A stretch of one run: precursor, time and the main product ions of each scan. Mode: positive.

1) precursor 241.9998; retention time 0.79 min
(218.9841 100)|(190.9889 33)|(162.9940 11)|(134.9990 9)|(200.9729 8)|(153.0097 4)|(84.9599 4)|(241.9998 2)|(236.9590 2)|(172.9780 2)|(116.9883 1)

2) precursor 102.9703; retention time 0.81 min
(84.9599 100)|(102.9703 34)|(71.9522 4)

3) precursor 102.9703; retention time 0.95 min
(84.9599 100)|(102.9704 33)|(71.9522 4)|(85.0285 1)

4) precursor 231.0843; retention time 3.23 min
(231.0846 100)|(161.0125 10)|(153.0549 6)|(207.9728 6)|(185.0290 5)|(192.9464 5)|(192.0571 4)|(103.8703 4)

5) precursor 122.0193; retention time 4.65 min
(122.0194 100)|(97.0077 38)|(116.9663 25)|(99.0033 5)|(78.9973 5)|(94.0650 3)|(80.9451 2)|(120.0240 2)|(105.0698 2)|(104.0087 2)|(80.9305 1)|(93.0699 1)|(79.0543 1)|(119.0177 1)|(98.9556 1)

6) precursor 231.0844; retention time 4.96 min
(231.0843 100)|(72.0812 20)|(207.9730 15)|(84.9599 7)|(192.9452 4)|(203.0231 4)|(161.0122 4)|(184.9572 3)|(79.0596 3)

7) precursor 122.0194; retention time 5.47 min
(122.0195 100)|(97.0078 38)|(116.9664 23)|(99.0033 5)|(78.9974 5)|(94.0653 4)|(120.0241 2)|(105.0701 2)|(104.0088 1)|(80.9454 1)|(119.0182 1)

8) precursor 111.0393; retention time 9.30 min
(88.0044 100)|(97.0097 75)|(83.0494 5)|(106.0149 5)|(87.0042 4)|(89.0020 4)|(93.0701 3)|(79.0182 3)|(102.9564 2)|(98.0071 2)|(78.9989 2)

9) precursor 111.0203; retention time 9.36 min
(88.0044 100)|(97.0097 73)|(87.0043 7)|(106.0150 4)|(83.0494 4)|(89.0021 3)|(93.0701 2)|(98.0070 2)|(102.9566 2)|(79.0182 2)|(78.9988 2)|(100.0119 1)|(98.9615 1)

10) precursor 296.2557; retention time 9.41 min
(296.2586 100)|(278.2843 49)|(136.0621 3)|(95.0856 2)|(123.0419 2)|(238.1137 2)|(93.0702 2)|(232.9288 2)|(81.0704 2)|(105.0702 2)|(98.0966 1)|(255.7346 1)|(124.1124 1)|(107.0856 1)|(150.9812 1)|(124.0455 1)|(102.0867 1)|(121.1015 1)|(91.0545 1)|(87.0712 1)|(133.1008 1)|(123.1170 1)|(104.9237 1)

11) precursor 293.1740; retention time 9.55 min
(293.1733 100)|(229.1592 50)|(247.1690 32)|(107.0494 27)|(101.0599 23)|(81.0702 17)|(163.0736 16)|(275.1643 15)|(95.0858 14)|(123.0807 12)|(107.0858 12)|(97.0649 11)|(168.1025 11)|(121.1012 11)|(93.0699 11)|(159.1172 10)|(147.0810 10)|(119.0857 10)|(173.0959 10)|(171.1170 9)|(211.1489 9)|(108.0808 9)|(109.1014 9)|(201.1641 8)|(91.0544 8)|(105.0702 8)|(145.1016 8)|(121.0651 8)|(133.1016 7)|(275.2009 7)|(131.0859 7)|(109.0651 6)|(95.0494 6)|(79.0546 6)|(153.0530 6)|(235.0941 6)

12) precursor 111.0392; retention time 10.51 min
(88.0044 100)|(97.0097 70)|(87.0043 6)|(106.0150 4)|(89.0020 3)|(83.0494 2)|(93.0701 2)|(98.0071 2)|(102.9566 2)|(78.9990 2)|(98.9612 1)|(79.0182 1)|(100.0119 1)|(96.0095 1)

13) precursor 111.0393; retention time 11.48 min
(88.0045 100)|(97.0097 68)|(87.0043 5)|(106.0150 4)|(89.0021 3)|(93.0701 3)|(102.9564 2)|(83.0493 2)|(98.0070 2)|(78.9989 2)|(100.0108 1)|(91.0543 1)|(98.9613 1)

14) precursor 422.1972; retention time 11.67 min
(366.2073 100)|(254.1181 64)|(422.1941 60)|(376.1924 54)|(394.2018 47)|(308.1638 38)|(348.1974 35)|(107.0857 26)|(93.0702 20)|(121.1015 19)|(105.0701 19)|(133.1016 18)|(336.1598 17)|(119.0857 15)|(81.0702 15)|(268.0972 15)|(159.1171 14)|(95.0856 14)|(404.1860 14)|(97.0285 12)|(278.1183 12)|(226.1228 11)|(292.1333 11)|(310.1439 11)|(300.1238 11)|(333.1723 10)|(186.0918 10)|(280.1692 10)|(188.0702 7)|(283.0601 7)|(171.1175 7)|(133.0650 7)|(214.0870 6)|(331.1712 6)|(91.0544 6)|(71.0861 6)

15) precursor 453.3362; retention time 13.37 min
(435.3266 100)|(95.0857 53)|(109.1013 44)|(121.1015 38)|(107.0858 38)|(81.0703 37)|(93.0702 32)|(105.0700 32)|(119.0859 30)|(133.1015 28)|(145.1011 25)|(135.1165 24)|(201.1284 24)|(209.0794 22)|(147.1171 22)|(123.0420 21)|(159.1171 20)|(123.1170 19)|(187.1486 18)|(173.1329 17)|(447.3497 17)|(161.1330 17)|(435.2560 16)|(149.1328 16)|(123.0806 15)|(149.0966 14)|(91.0544 14)|(201.1643 13)|(157.1009 12)|(143.0859 12)|(79.0546 8)|(163.1485 8)|(163.1122 8)|(137.0965 8)|(147.0804 8)|(111.0807 8)

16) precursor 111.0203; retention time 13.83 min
(88.0044 100)|(97.0097 74)|(87.0043 11)|(106.0151 5)|(93.0701 3)|(70.0656 3)|(89.0021 2)|(98.0070 2)|(78.9991 2)|(83.0494 2)|(102.9566 2)|(99.0132 2)|(98.9612 1)|(96.0097 1)|(91.0544 1)|(90.9479 1)|(94.0045 1)|(111.0203 1)|(72.9376 1)|(83.0858 1)

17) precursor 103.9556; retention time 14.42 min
(87.0442 100)|(86.0966 93)|(86.0601 13)|(80.9401 12)

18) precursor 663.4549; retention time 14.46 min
(327.0785 100)|(495.2672 66)|(383.1421 56)|(439.2035 52)|(551.3295 45)|(607.3906 28)|(663.4521 10)|(251.0468 5)|(147.1169 5)|(371.3780 3)|(84.9732 2)|(126.9440 2)

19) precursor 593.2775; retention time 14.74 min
(593.2766 100)|(310.3104 15)|(533.2560 14)|(327.3416 3)|(389.6814 3)

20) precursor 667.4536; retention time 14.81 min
(329.2456 100)|(463.2673 55)|(157.0113 16)|(667.4611 6)|(370.2385 4)|(347.1271 4)|(314.2437 4)|(151.1718 4)|(97.0726 4)

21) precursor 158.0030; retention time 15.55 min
(125.0027 100)|(97.0078 71)|(106.9921 29)|(78.9973 8)|(148.0187 5)|(112.0758 4)|(134.9722 3)|(112.1123 3)|(120.0238 3)|(130.0081 2)|(146.9616 2)|(75.9357 1)|(84.0447 1)|(128.9508 1)|(111.9567 1)|(74.9379 1)|(86.0967 1)|(93.9460 1)|(115.9642 1)

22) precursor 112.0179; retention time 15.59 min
(89.0021 100)|(98.0074 84)|(88.9525 15)|(70.9422 13)|(88.0044 11)|(97.0097 9)|(106.9632 7)|(71.9405 6)|(107.0127 6)|(84.0809 3)|(107.0013 3)|(100.0108 2)|(94.0652 2)|(77.0130 2)|(104.9519 2)|(95.0243 2)|(70.0655 2)|(71.9296 2)|(95.0493 2)|(79.9969 2)|(89.9508 1)|(100.9567 1)

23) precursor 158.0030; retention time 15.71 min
(125.0028 100)|(97.0078 70)|(106.9922 29)|(78.9974 8)|(148.0188 4)|(134.9724 4)|(112.0760 4)|(112.1122 3)|(84.0447 2)|(130.0082 2)|(120.0239 2)|(146.9614 2)|(75.9358 1)|(86.0965 1)|(116.9609 1)|(128.9510 1)|(111.9567 1)|(93.9462 1)|(140.0711 1)

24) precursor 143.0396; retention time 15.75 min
(120.0238 100)|(97.0078 48)|(79.0182 29)|(88.0234 21)|(102.0132 6)|(78.9974 6)|(70.0129 4)|(84.9600 4)|(138.0343 2)|(120.9810 2)|(97.0285 2)|(118.9675 2)|(125.0237 2)|(102.9705 2)|(116.9721 1)|(137.9720 1)

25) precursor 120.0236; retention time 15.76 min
(97.0078 100)|(120.0238 88)|(102.0916 14)|(78.9973 12)|(102.0134 4)|(96.9411 4)|(78.9310 3)|(103.0544 2)|(115.0061 2)

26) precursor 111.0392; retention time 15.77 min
(88.0044 100)|(97.0097 75)|(87.0043 7)|(83.0494 7)|(106.0150 5)|(79.0182 4)|(89.0021 3)|(98.0072 3)|(70.9422 2)|(78.9990 2)|(88.9526 2)|(102.9564 2)|(106.9631 1)|(100.0115 1)|(93.0700 1)|(83.0607 1)|(106.0043 1)

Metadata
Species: Solanum lycopersicum
Instrument: Q Exactive
Material: Surface
Extract: moist swab (50% ethanol)
Method: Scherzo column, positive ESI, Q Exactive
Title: Tomato Endophyte Positive Mode
Tags: Tomato, Endophyte
